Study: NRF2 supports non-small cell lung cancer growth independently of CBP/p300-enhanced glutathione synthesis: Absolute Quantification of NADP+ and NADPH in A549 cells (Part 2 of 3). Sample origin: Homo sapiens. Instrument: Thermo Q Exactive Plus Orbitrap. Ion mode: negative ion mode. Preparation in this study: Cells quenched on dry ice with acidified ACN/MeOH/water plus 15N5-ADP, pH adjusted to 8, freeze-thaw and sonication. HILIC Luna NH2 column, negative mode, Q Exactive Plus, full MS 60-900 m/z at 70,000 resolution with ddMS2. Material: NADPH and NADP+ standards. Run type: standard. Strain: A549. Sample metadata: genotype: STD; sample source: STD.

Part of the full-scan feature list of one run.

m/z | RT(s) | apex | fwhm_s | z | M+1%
236.166 | 36 | 4.2e4 | 3 | - | -
192.911 | 36 | 3.3e4 | 6 | - | -
330.947 | 36 | 2.9e4 | 3 | - | -
433.141 | 36 | 1.9e5 | 2 | - | -
344.244 | 36 | 5.7e4 | 2 | - | -
169.977 | 36 | 5.1e4 | 7 | - | -
608.969 | 36 | 4.5e4 | 12 | - | -
574.967 | 36 | 3.3e4 | 6 | - | -
173.082 | 36 | 3.0e4 | 6 | - | -
210.062 | 36 | 2.8e4 | 6 | - | -
325.184 | 37 | 1.3e6 | 2 | 1 | 19
365.267 | 37 | 8.2e5 | 2 | 1 | 25
343.285 | 37 | 2.8e5 | 2 | 1 | 22
329.270 | 37 | 2.1e5 | 2 | 1 | 18
379.252 | 37 | 1.8e5 | 2 | - | -
70.818 | 37 | 1.1e5 | 2 | - | -
279.163 | 37 | 6.6e4 | 2 | - | -
523.256 | 37 | 5.6e4 | 2 | - | -
118.030 | 37 | 4.9e4 | 4 | - | -
377.193 | 37 | 4.3e4 | 2 | - | -
322.968 | 37 | 4.1e4 | 6 | - | -
61.710 | 37 | 3.5e4 | 1 | - | -
302.170 | 37 | 3.0e4 | 2 | - | -
407.188 | 37 | 2.7e4 | 2 | - | -
73.030 | 37 | 6.5e5 | 3 | - | -
327.254 | 37 | 4.0e5 | 3 | 1 | 22
265.148 | 37 | 3.8e5 | 2 | 1 | 15
441.253 | 37 | 2.0e5 | 2 | 1 | 30
307.158 | 37 | 2.0e5 | 2 | - | -
351.252 | 37 | 9.7e4 | 2 | - | -
134.047 | 37 | 9.3e4 | 3 | - | -
447.271 | 37 | 6.2e4 | 3 | - | -
397.108 | 37 | 5.9e4 | 4 | - | -
326.270 | 37 | 5.7e4 | 2 | - | -
551.937 | 37 | 5.2e4 | 3 | - | -
399.037 | 37 | 4.8e4 | 2 | - | -
323.256 | 37 | 4.6e4 | 1 | - | -
108.007 | 37 | 4.6e4 | 12 | - | -
431.139 | 37 | 3.7e4 | 2 | - | -
674.942 | 37 | 3.5e4 | 4 | - | -
211.099 | 37 | 3.4e4 | 4 | - | -
149.061 | 37 | 3.3e4 | 11 | - | -
71.014 | 37 | 3.2e4 | 8 | - | -
577.951 | 37 | 2.8e4 | 3 | - | -
118.970 | 37 | 2.8e4 | 3 | - | -
311.169 | 37 | 1.5e6 | 3 | 1 | 18
281.249 | 37 | 6.8e5 | 2 | 1 | 21
269.249 | 37 | 6.3e5 | 2 | 1 | 19
283.029 | 37 | 1.5e5 | 15 | - | -
492.991 | 37 | 9.8e4 | 9 | - | -
316.213 | 37 | 8.5e4 | 2 | - | -
172.112 | 37 | 4.5e4 | 4 | - | -
187.097 | 37 | 3.7e4 | 2 | - | -
216.970 | 37 | 3.6e4 | 3 | - | -
539.957 | 37 | 2.9e4 | 3 | - | -
209.046 | 37 | 2.8e4 | 3 | - | -
76.970 | 38 | 3.4e5 | 1 | - | -
157.944 | 38 | 3.3e4 | 3 | - | -
586.923 | 38 | 3.1e4 | 2 | - | -
315.254 | 38 | 3.6e5 | 2 | 1 | 19
301.238 | 38 | 2.0e5 | 2 | 1 | 20
63.810 | 38 | 1.3e5 | 2 | - | -
323.221 | 38 | 1.2e5 | 2 | - | -
279.233 | 38 | 8.8e4 | 3 | - | -
419.239 | 38 | 8.6e4 | 2 | - | -
295.226 | 38 | 6.7e4 | 2 | - | -
298.239 | 38 | 4.4e4 | 1 | - | -
103.040 | 38 | 3.6e4 | 4 | - | -
204.983 | 38 | 3.0e4 | 2 | - | -
88.041 | 38 | 2.9e4 | 2 | - | -
337.236 | 38 | 1.3e6 | 2 | 1 | 18
297.243 | 38 | 7.8e5 | 3 | 1 | 20
297.153 | 38 | 7.0e5 | 2 | 1 | 17
141.013 | 38 | 5.4e5 | 8 | - | -
413.222 | 38 | 3.1e5 | 2 | 1 | 25
351.221 | 38 | 1.8e5 | 2 | - | -
250.145 | 38 | 1.7e5 | 2 | - | -
368.977 | 38 | 7.1e4 | 13 | - | -
299.223 | 38 | 7.0e4 | 2 | - | -
122.023 | 38 | 6.8e4 | 8 | - | -
495.226 | 38 | 6.7e4 | 3 | - | -
211.065 | 38 | 4.9e4 | 7 | - | -
419.281 | 38 | 3.9e4 | 8 | - | -
267.233 | 38 | 3.8e4 | 3 | - | -
87.045 | 38 | 3.7e4 | 3 | - | -
468.286 | 38 | 3.6e4 | 10 | - | -
215.995 | 38 | 2.9e4 | 3 | - | -
235.120 | 38 | 2.9e4 | 3 | - | -
241.217 | 39 | 4.4e5 | 2 | 1 | 16
83.025 | 39 | 4.0e5 | 23 | - | -
253.217 | 39 | 1.2e5 | 3 | - | -
166.994 | 39 | 8.1e4 | 10 | - | -
336.964 | 39 | 3.4e4 | 2 | - | -
234.983 | 39 | 3.0e4 | 2 | - | -
94.981 | 39 | 1.0e6 | 16 | - | -
447.135 | 39 | 8.0e5 | 2 | 1 | 24
73.030 | 39 | 5.5e5 | 3 | - | -
141.029 | 39 | 9.6e4 | 5 | - | -
141.004 | 39 | 7.0e4 | 8 | - | -
227.202 | 39 | 1.4e6 | 2 | 1 | 15
181.010 | 39 | 1.0e6 | 10 | 1 | 5
299.259 | 39 | 4.8e5 | 3 | - | -
291.008 | 39 | 9.6e4 | 8 | - | -
449.151 | 39 | 5.2e4 | 1 | - | -
204.971 | 39 | 5.2e4 | 12 | - | -
161.072 | 39 | 4.5e4 | 4 | - | -
144.025 | 39 | 3.9e4 | 2 | - | -
381.009 | 40 | 1.1e6 | 16 | 1 | 11
269.212 | 40 | 9.4e5 | 2 | 1 | 16
305.023 | 40 | 5.4e5 | 9 | 1 | 11
141.023 | 40 | 4.9e5 | 5 | - | -
209.005 | 40 | 3.0e5 | 9 | - | -
155.002 | 40 | 1.9e5 | 2 | - | -
387.027 | 40 | 1.3e5 | 7 | - | -
302.999 | 40 | 1.2e5 | 14 | - | -
313.239 | 40 | 1.0e5 | 3 | - | -
301.011 | 40 | 9.7e4 | 16 | - | -
311.223 | 40 | 8.3e4 | 3 | - | -
243.197 | 40 | 6.7e4 | 2 | - | -
526.966 | 40 | 5.9e4 | 3 | - | -
160.912 | 40 | 4.1e4 | 10 | - | -
112.986 | 40 | 8.5e5 | 2 | - | -
271.228 | 40 | 7.0e5 | 3 | 1 | 15
309.171 | 40 | 6.3e5 | 2 | 1 | 17
141.012 | 40 | 5.2e5 | 10 | - | -
99.007 | 40 | 4.5e5 | 14 | - | -
199.171 | 40 | 4.4e5 | 2 | - | -
279.160 | 40 | 2.4e5 | 2 | 1 | 17
239.067 | 40 | 1.7e5 | 2 | - | -
255.197 | 40 | 1.5e5 | 2 | - | -
213.186 | 40 | 1.2e5 | 2 | - | -
283.192 | 40 | 1.2e5 | 2 | - | -
155.144 | 40 | 1.2e5 | 2 | - | -
277.144 | 40 | 1.0e5 | 2 | - | -
285.207 | 40 | 9.8e4 | 2 | - | -
241.181 | 40 | 9.6e4 | 2 | - | -
287.223 | 40 | 9.4e4 | 2 | - | -
277.181 | 40 | 6.7e4 | 2 | - | -
385.002 | 40 | 5.8e4 | 4 | - | -
118.005 | 40 | 4.7e4 | 2 | - | -
546.019 | 40 | 3.7e4 | 3 | - | -
257.212 | 40 | 3.5e4 | 2 | - | -
236.105 | 40 | 8.7e5 | 2 | 1 | 15
221.155 | 40 | 6.5e5 | 2 | 1 | 13
209.155 | 40 | 3.2e5 | 2 | 1 | 18
171.139 | 40 | 1.7e5 | 2 | - | -
295.155 | 40 | 1.5e5 | 2 | - | -
239.129 | 40 | 1.3e5 | 2 | - | -
220.147 | 40 | 1.2e5 | 2 | - | -
195.139 | 40 | 1.1e5 | 2 | - | -
251.165 | 40 | 9.4e4 | 2 | - | -
243.124 | 40 | 8.7e4 | 2 | - | -
375.179 | 40 | 8.2e4 | 1 | - | -
235.171 | 40 | 8.2e4 | 2 | - | -
325.166 | 40 | 6.5e4 | 1 | - | -
225.113 | 40 | 5.8e4 | 2 | - | -
255.124 | 40 | 5.3e4 | 2 | - | -
228.160 | 40 | 4.9e4 | 2 | - | -
323.150 | 40 | 4.8e4 | 3 | - | -
281.175 | 40 | 4.7e4 | 1 | - | -
327.217 | 40 | 4.6e4 | 3 | - | -
101.061 | 40 | 3.4e4 | 3 | - | -
98.949 | 40 | 7.2e5 | 2 | - | -
96.960 | 40 | 4.8e5 | 2 | - | -
286.081 | 40 | 4.6e5 | 2 | - | -
121.030 | 40 | 4.6e5 | 4 | 1 | 7
164.003 | 40 | 4.1e5 | 2 | - | -
157.124 | 40 | 3.2e5 | 2 | - | -
211.098 | 40 | 3.2e5 | 2 | - | -
209.095 | 40 | 2.6e5 | 2 | - | -
213.150 | 40 | 2.4e5 | 2 | - | -
143.108 | 40 | 2.0e5 | 2 | - | -
100.946 | 40 | 2.0e5 | 2 | - | -
214.051 | 40 | 1.9e5 | 2 | - | -
105.961 | 40 | 1.8e5 | 2 | - | -
187.018 | 40 | 1.6e5 | 2 | - | -
194.989 | 40 | 1.5e5 | 1 | - | -
241.146 | 40 | 1.5e5 | 16 | - | -
269.139 | 40 | 1.5e5 | 2 | - | -
135.020 | 40 | 1.4e5 | 2 | - | -
253.145 | 40 | 1.4e5 | 2 | - | -
199.134 | 40 | 1.3e5 | 2 | - | -
149.969 | 40 | 1.3e5 | 2 | - | -
185.118 | 40 | 1.1e5 | 3 | - | -
215.165 | 40 | 1.0e5 | 2 | - | -
211.134 | 40 | 1.0e5 | 2 | - | -
207.139 | 40 | 8.4e4 | 2 | - | -
259.119 | 40 | 7.8e4 | 2 | - | -
149.987 | 40 | 7.6e4 | 1 | - | -
329.234 | 40 | 7.1e4 | 2 | - | -
185.155 | 40 | 7.1e4 | 2 | - | -
169.087 | 40 | 6.9e4 | 3 | - | -
225.150 | 40 | 6.8e4 | 2 | - | -
267.160 | 40 | 6.3e4 | 1 | - | -
167.108 | 40 | 5.9e4 | 2 | - | -
195.066 | 40 | 5.9e4 | 2 | - | -
168.016 | 40 | 5.9e4 | 5 | - | -
255.160 | 40 | 5.8e4 | 1 | - | -
151.077 | 40 | 5.6e4 | 2 | - | -
118.993 | 40 | 5.6e4 | 1 | - | -
235.097 | 40 | 5.5e4 | 2 | - | -
219.175 | 40 | 5.2e4 | 15 | - | -
229.145 | 40 | 4.9e4 | 2 | - | -
257.140 | 40 | 4.6e4 | 2 | - | -
239.092 | 40 | 4.2e4 | 1 | - | -
267.124 | 40 | 4.2e4 | 2 | - | -
259.061 | 40 | 4.0e4 | 2 | - | -
119.025 | 40 | 4.0e4 | 2 | - | -
261.077 | 40 | 3.2e4 | 2 | - | -
241.108 | 40 | 3.2e4 | 2 | - | -
167.072 | 40 | 3.2e4 | 3 | - | -
449.290 | 40 | 2.9e4 | 3 | - | -
156.991 | 41 | 1.4e6 | 4 | 1 | 5
242.176 | 41 | 4.2e5 | 2 | - | -
80.965 | 41 | 3.9e5 | 2 | - | -
249.970 | 41 | 3.2e5 | 2 | - | -
199.007 | 41 | 2.3e5 | 2 | - | -
224.993 | 41 | 2.0e5 | 14 | - | -
107.025 | 41 | 1.7e5 | 2 | - | -
94.030 | 41 | 1.6e5 | 2 | - | -
160.008 | 41 | 1.5e5 | 2 | - | -
207.030 | 41 | 1.4e5 | 3 | - | -
62.245 | 41 | 1.3e5 | 2 | - | -
86.000 | 41 | 1.2e5 | 2 | - | -
396.983 | 41 | 9.4e4 | 3 | - | -
155.035 | 41 | 9.3e4 | 2 | - | -
215.093 | 41 | 9.2e4 | 2 | - | -
136.971 | 41 | 9.0e4 | 1 | - | -
138.020 | 41 | 8.0e4 | 5 | - | -
173.013 | 41 | 7.9e4 | 3 | - | -
407.281 | 41 | 7.8e4 | 3 | - | -
197.082 | 41 | 7.7e4 | 2 | - | -
163.040 | 41 | 7.6e4 | 3 | - | -
193.087 | 41 | 7.4e4 | 5 | - | -
247.061 | 41 | 7.4e4 | 2 | - | -
233.045 | 41 | 7.4e4 | 2 | - | -
238.994 | 41 | 7.3e4 | 4 | - | -
162.023 | 41 | 7.1e4 | 2 | - | -
200.129 | 41 | 7.0e4 | 1 | - | -
219.066 | 41 | 6.8e4 | 2 | - | -
183.030 | 41 | 6.5e4 | 1 | - | -
142.975 | 41 | 5.8e4 | 5 | - | -
199.098 | 41 | 5.7e4 | 2 | - | -
235.061 | 41 | 5.7e4 | 3 | - | -
485.312 | 41 | 5.6e4 | 5 | - | -
151.948 | 41 | 5.5e4 | 1 | - | -
162.020 | 41 | 5.4e4 | 4 | - | -
129.092 | 41 | 5.4e4 | 2 | - | -
233.082 | 41 | 5.3e4 | 3 | - | -
177.092 | 41 | 5.2e4 | 2 | - | -
273.135 | 41 | 4.8e4 | 2 | - | -
209.082 | 41 | 4.8e4 | 2 | - | -
224.057 | 41 | 4.4e4 | 1 | - | -
229.108 | 41 | 4.3e4 | 2 | - | -
231.066 | 41 | 3.4e4 | 4 | - | -
83.025 | 41 | 8.1e5 | 2 | - | -
171.103 | 41 | 1.3e5 | 3 | - | -
135.046 | 41 | 1.1e5 | 3 | - | -
182.010 | 41 | 9.9e4 | 2 | - | -
195.030 | 41 | 8.8e4 | 3 | - | -
213.016 | 41 | 7.8e4 | 1 | - | -
219.030 | 41 | 7.6e4 | 3 | - | -
149.024 | 41 | 7.5e4 | 4 | - | -
181.014 | 41 | 6.0e4 | 2 | - | -
210.008 | 41 | 5.7e4 | 6 | - | -
215.995 | 41 | 4.6e4 | 5 | - | -
185.046 | 41 | 4.5e4 | 4 | - | -
132.982 | 41 | 1.3e6 | 18 | - | -
378.985 | 41 | 2.7e5 | 5 | 1 | 10
314.980 | 41 | 2.2e5 | 3 | - | -
133.992 | 41 | 1.5e5 | 3 | - | -
193.014 | 41 | 1.3e5 | 2 | - | -
638.946 | 41 | 1.2e5 | 6 | - | -
191.035 | 41 | 9.5e4 | 3 | - | -
524.983 | 41 | 9.2e4 | 3 | - | -
93.035 | 41 | 6.6e4 | 5 | - | -
478.986 | 41 | 6.0e4 | 3 | - | -
149.061 | 41 | 5.9e4 | 2 | - | -
183.066 | 41 | 5.8e4 | 3 | - | -
264.946 | 41 | 5.8e4 | 9 | - | -
472.969 | 41 | 5.7e4 | 3 | - | -
169.051 | 41 | 5.4e4 | 3 | - | -
231.019 | 41 | 5.2e4 | 11 | - | -
177.019 | 41 | 5.1e4 | 7 | - | -
159.066 | 41 | 4.6e4 | 7 | - | -
344.999 | 41 | 4.4e4 | 6 | - | -
290.971 | 41 | 4.1e4 | 1 | - | -
318.966 | 41 | 4.1e4 | 2 | - | -
578.992 | 41 | 4.0e4 | 9 | - | -
189.056 | 41 | 4.0e4 | 2 | - | -
107.051 | 41 | 3.6e4 | 2 | - | -
203.093 | 41 | 3.5e4 | 3 | - | -
231.087 | 41 | 3.5e4 | 4 | - | -
456.996 | 42 | 1.3e6 | 6 | 1 | 14
360.977 | 42 | 7.8e5 | 4 | 1 | 10
532.982 | 42 | 3.1e5 | 4 | - | -
359.015 | 42 | 2.4e5 | 6 | 1 | 20
442.980 | 42 | 2.0e5 | 4 | - | -
179.035 | 42 | 2.0e5 | 3 | - | -
178.985 | 42 | 1.9e5 | 6 | - | -
332.982 | 42 | 1.9e5 | 3 | - | -
165.020 | 42 | 1.9e5 | 3 | - | -
199.988 | 42 | 1.8e5 | 4 | - | -
414.985 | 42 | 1.8e5 | 5 | - | -
126.905 | 42 | 1.7e5 | 15 | - | -
219.999 | 42 | 1.4e5 | 6 | - | -
206.980 | 42 | 1.2e5 | 11 | - | -
193.050 | 42 | 1.1e5 | 2 | - | -
562.960 | 42 | 1.0e5 | 5 | - | -
128.036 | 42 | 8.5e4 | 6 | - | -
143.072 | 42 | 7.5e4 | 4 | - | -
137.025 | 42 | 7.3e4 | 6 | - | -
209.046 | 42 | 6.9e4 | 3 | - | -
205.051 | 42 | 6.7e4 | 3 | - | -
165.056 | 42 | 5.7e4 | 6 | - | -
185.082 | 42 | 5.5e4 | 4 | - | -
480.957 | 42 | 5.5e4 | 3 | - | -
153.020 | 42 | 5.3e4 | 4 | - | -
167.035 | 42 | 5.2e4 | 7 | - | -
147.046 | 42 | 3.5e4 | 6 | - | -
145.087 | 42 | 3.3e4 | 3 | - | -
653.936 | 42 | 3.1e4 | 6 | - | -
83.025 | 42 | 9.1e5 | 4 | 1 | 4
496.988 | 42 | 1.4e5 | 10 | - | -
129.056 | 42 | 1.3e5 | 7 | - | -
90.972 | 42 | 1.1e5 | 13 | - | -
204.991 | 42 | 9.7e4 | 7 | - | -
720.949 | 42 | 7.4e4 | 9 | - | -
187.061 | 42 | 6.7e4 | 3 | - | -
184.010 | 42 | 6.6e4 | 17 | - | -
270.975 | 42 | 4.7e4 | 10 | - | -
714.933 | 42 | 4.6e4 | 4 | - | -
802.952 | 42 | 4.5e4 | 7 | - | -
161.061 | 42 | 4.0e4 | 4 | - | -
156.005 | 42 | 4.0e4 | 5 | - | -
117.056 | 42 | 3.7e4 | 8 | - | -
568.949 | 42 | 3.6e4 | 3 | - | -
137.987 | 42 | 3.2e4 | 17 | - | -
416.978 | 42 | 2.9e4 | 6 | - | -
482.973 | 42 | 2.9e4 | 3 | - | -
538.999 | 42 | 3.7e5 | 10 | 1 | 15
614.985 | 42 | 1.7e5 | 5 | - | -
80.917 | 42 | 1.1e5 | 14 | - | -
220.011 | 42 | 8.9e4 | 8 | - | -
66.010 | 42 | 8.6e4 | 3 | - | -
441.018 | 42 | 6.2e4 | 5 | - | -
662.908 | 42 | 5.9e4 | 4 | - | -
171.067 | 42 | 5.4e4 | 5 | - | -
204.983 | 42 | 5.4e4 | 9 | - | -
346.961 | 42 | 5.4e4 | 3 | - | -
62.986 | 42 | 4.5e4 | 12 | - | -
194.956 | 42 | 2.9e4 | 3 | - | -
73.030 | 43 | 5.8e5 | 3 | - | -
188.972 | 43 | 1.8e5 | 7 | - | -
192.959 | 43 | 7.4e4 | 7 | - | -
160.019 | 43 | 6.4e4 | 5 | - | -
559.951 | 43 | 5.7e4 | 6 | - | -
696.988 | 43 | 5.2e4 | 5 | - | -
101.061 | 43 | 4.6e4 | 5 | - | -
161.025 | 43 | 3.7e4 | 5 | - | -
201.979 | 43 | 3.6e4 | 3 | - | -
115.077 | 43 | 3.8e4 | 5 | - | -
172.081 | 43 | 4.6e5 | 12 | - | -
96.976 | 43 | 1.6e5 | 42 | - | -
158.046 | 43 | 1.2e5 | 11 | - | -
63.993 | 43 | 8.9e4 | 9 | - | -
186.113 | 43 | 4.4e4 | 10 | - | -
622.005 | 43 | 4.2e4 | 7 | - | -
703.908 | 43 | 3.3e4 | 3 | - | -
87.009 | 43 | 3.2e4 | 3 | - | -
139.040 | 43 | 3.0e4 | 3 | - | -
497.991 | 43 | 2.9e4 | 4 | - | -
641.955 | 44 | 3.5e4 | 4 | - | -
248.080 | 44 | 4.6e4 | 23 | - | -
75.009 | 44 | 3.3e4 | 8 | - | -
110.976 | 44 | 4.8e4 | 7 | - | -
207.012 | 44 | 3.7e4 | 3 | - | -
223.001 | 44 | 3.6e4 | 5 | - | -
236.953 | 44 | 3.2e4 | 2 | - | -
645.966 | 44 | 2.8e4 | 4 | - | -
177.895 | 44 | 2.8e4 | 2 | - | -
700.901 | 44 | 2.7e4 | 2 | - | -
621.002 | 45 | 1.9e5 | 11 | - | -
181.992 | 45 | 1.4e5 | 8 | - | -
91.030 | 45 | 9.7e4 | 40 | - | -
144.046 | 45 | 7.9e4 | 10 | - | -
726.966 | 45 | 7.2e4 | 14 | - | -
261.186 | 45 | 4.0e4 | 6 | - | -
122.033 | 45 | 3.3e4 | 2 | - | -
250.112 | 45 | 3.1e4 | 6 | - | -
287.151 | 45 | 3.1e4 | 5 | - | -
808.969 | 45 | 3.0e4 | 2 | - | -
84.951 | 45 | 5.4e4 | 7 | - | -
156.064 | 45 | 5.0e4 | 2 | - | -
703.004 | 45 | 4.9e4 | 9 | - | -
744.911 | 45 | 3.3e4 | 3 | - | -
189.077 | 45 | 3.0e4 | 3 | - | -
82.954 | 45 | 1.5e5 | 10 | - | -
213.056 | 45 | 1.2e5 | 5 | 1 | 22
603.961 | 45 | 7.3e4 | 5 | - | -
